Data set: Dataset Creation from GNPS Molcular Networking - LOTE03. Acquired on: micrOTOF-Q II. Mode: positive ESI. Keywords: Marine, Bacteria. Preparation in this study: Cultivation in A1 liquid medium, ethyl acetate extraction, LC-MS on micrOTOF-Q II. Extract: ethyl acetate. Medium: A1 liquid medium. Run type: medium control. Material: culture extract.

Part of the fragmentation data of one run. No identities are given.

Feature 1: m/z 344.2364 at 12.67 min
above 20% of base peak: 344.232 | below 20%: 95.039 105.071 107.086 110.058 115.052 116.072 121.072 129.063 275.189 291.194 297.043 298.146 299.044 299.157 300.226 301.164 307.202 313.145 326.113 327.105 342.179

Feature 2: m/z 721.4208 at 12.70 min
above 20% of base peak: 721.419 | below 20%: 111.041 267.106 303.105 319.103 330.143 334.145 363.186 365.238 366.209 373.176 377.294 378.133 387.152 394.132 422.231 509.164 555.219 612.254 690.296 705.187 719.367

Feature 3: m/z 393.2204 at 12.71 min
above 20% of base peak: 319.142 337.155 338.160 | below 20%: 98.094 105.073 121.050 149.035 260.102 275.128 276.129 277.136 291.168 292.147 292.220 303.112 304.122 319.265 320.142 321.150 345.160 377.207 391.208

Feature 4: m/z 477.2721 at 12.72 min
above 20% of base peak: 380.333 381.336 398.341 | below 20%: 98.094 399.351 457.251 459.212 475.270

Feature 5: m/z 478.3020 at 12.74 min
above 20% of base peak: 380.337 381.343 398.345 478.303 | below 20%: 98.093 382.345 399.348 400.372 476.307

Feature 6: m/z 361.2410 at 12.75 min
above 20% of base peak: 325.205 327.204 329.205 331.180 345.191 346.208 359.209 | below 20%: 95.085 111.025 289.186 291.191 302.147 304.146 307.183 309.209 312.075 316.153 330.158 332.193 343.197 344.188 346.304

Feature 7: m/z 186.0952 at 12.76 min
above 20% of base peak: 102.044 103.047 116.054 | below 20%: 93.070 98.086 111.088 112.110 115.058 117.060 118.074 125.090 126.035 128.046 129.052 130.064 130.171 143.077 144.094

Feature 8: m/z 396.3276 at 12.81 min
above 20% of base peak: 394.313 396.330 | below 20%: 98.095 364.304 365.306 378.312

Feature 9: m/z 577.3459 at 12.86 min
above 20% of base peak: 110.072 281.108 283.123 559.339 560.341 577.347 | below 20%: 122.071 123.080 124.087 277.220 282.113 314.136 561.339 575.353

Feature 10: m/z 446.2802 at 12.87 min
above 20% of base peak: 293.211 446.281 | below 20%: 95.055 107.081 109.089 119.036 136.066 137.064 275.198 276.141 287.114 291.099 294.212 311.220 369.183 397.159 414.320 428.123 428.276 429.273 430.286 444.259

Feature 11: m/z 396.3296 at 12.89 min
above 20% of base peak: 396.331 | below 20%: 98.094 99.098 126.131 380.296 381.304 394.313

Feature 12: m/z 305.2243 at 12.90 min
above 20% of base peak: 305.223 | below 20%: 91.050 103.049 105.068 106.076 107.053 119.079 120.084 121.035 167.109 258.094 259.118 259.215 260.181 269.121 270.131 285.143 286.219 289.093 290.106 294.178 303.132

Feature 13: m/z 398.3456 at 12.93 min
above 20% of base peak: 398.347 | below 20%: 98.095 99.097 107.088 109.098 126.130 382.314 383.317 396.330

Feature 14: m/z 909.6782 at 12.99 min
above 20% of base peak: 398.345 399.348 400.349 | below 20%: 401.359

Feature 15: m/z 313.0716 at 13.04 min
above 20% of base peak: 298.051 313.073 | below 20%: 91.052 102.052 108.081 116.066 119.049 130.066 135.020 142.072 144.057 267.155 268.124 269.054 284.156 285.160 294.146 295.149 296.146 297.059 299.055 311.162

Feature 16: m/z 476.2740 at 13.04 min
above 20% of base peak: 476.276 | below 20%: 95.082 118.076 146.064 264.127 275.142 279.162 289.135 290.134 301.172 315.186 316.192 331.217 332.227 334.192 398.347 430.197 431.202 446.223 459.279 461.230 474.272

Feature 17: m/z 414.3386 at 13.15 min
above 20% of base peak: 412.325 414.341 | below 20%: 98.093 121.078 298.102 370.226 382.308 396.197 398.062 398.331 399.252

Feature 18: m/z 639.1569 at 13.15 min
above 20% of base peak: 330.177 398.346 399.347 636.340 637.309 | below 20%: 265.179 278.075 292.091 302.124 328.160 329.098 389.037 394.233 395.150 395.309 412.224 426.345 428.274 429.287 430.130 528.351 621.185

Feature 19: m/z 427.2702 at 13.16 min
above 20% of base peak: 427.271 | below 20%: 98.057 145.106 272.100 281.146 295.130 296.170 315.169 331.216 338.158 341.179 355.207 356.225 371.267 372.245 380.153 381.184 396.120 408.192 410.191 411.239 425.246

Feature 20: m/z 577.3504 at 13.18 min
above 20% of base peak: 281.106 559.339 560.341 575.359 577.350 | below 20%: 110.073 122.070 123.083 124.088 277.212 282.111 283.123 561.337

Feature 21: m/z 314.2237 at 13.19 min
above 20% of base peak: 312.157 314.222 | below 20%: 91.049 100.082 103.058 109.032 111.061 130.071 130.150 131.072 141.126 142.074 261.220 263.122 267.069 270.111 273.121 277.210 280.165 294.150 295.074 297.105

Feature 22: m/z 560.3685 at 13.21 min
above 20% of base peak: 134.065 290.135 291.100 297.091 311.157 339.191 344.116 351.209 362.119 369.236 382.288 430.173 431.281 471.247 484.125 502.193 540.347 541.324 542.323 544.326 557.251 558.314

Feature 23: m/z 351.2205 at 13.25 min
above 20% of base peak: 96.038 105.068 107.094 109.027 110.069 123.120 133.067 144.043 269.167 271.131 277.138 290.188 301.106 303.069 307.156 309.127 315.180 321.126 333.198 336.249 343.186 349.208

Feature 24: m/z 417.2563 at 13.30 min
above 20% of base peak: 371.217 415.345 417.258 | below 20%: 105.039 107.084 119.071 275.092 327.175 343.217 344.208 355.187 356.188 357.188 370.205 372.216 373.226 386.239 387.233 397.316 400.189 401.275 414.338

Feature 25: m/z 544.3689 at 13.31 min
above 20% of base peak: 333.221 509.330 510.348 527.348 544.368 | below 20%: 287.175 289.200 308.093 325.205 334.232 357.197 377.259 397.324 421.287 465.320 499.238 500.225 528.341 529.238 541.217 542.242 542.298

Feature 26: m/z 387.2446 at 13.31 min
above 20% of base peak: 387.247 | below 20%: 140.061 273.161 274.095 276.115 314.137 317.220 329.184 333.158 335.224 339.184 341.167 351.227 353.221 354.209 357.202 369.240 370.245 371.211 372.227 373.227 385.215

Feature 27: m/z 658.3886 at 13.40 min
above 20% of base peak: 658.388 | below 20%: 109.092 136.058 293.222 299.093 306.116 319.241 335.224 337.261 355.252 363.097 400.374 469.301 470.318 487.307 488.307 489.235 505.318 506.321 523.318 656.314 656.442

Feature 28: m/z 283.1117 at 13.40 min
above 20% of base peak: 265.096 283.109 | below 20%: 91.052 95.072 115.052 116.054 167.056 169.104 242.132 256.094 266.099 268.977

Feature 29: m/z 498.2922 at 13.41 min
above 20% of base peak: 92.058 96.079 105.067 130.072 278.132 287.152 295.106 299.116 309.225 329.187 331.148 338.078 349.230 415.280 437.244 446.203 453.238 462.274 463.278 464.300 465.219 496.257

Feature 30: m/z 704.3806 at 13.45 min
above 20% of base peak: 704.372 | below 20%: 97.024 136.076 314.097 324.160 337.152 337.249 349.245 351.220 353.224 354.275 358.051 359.206 371.232 377.141 383.174 428.135 433.259 451.266 502.250 687.417 702.367
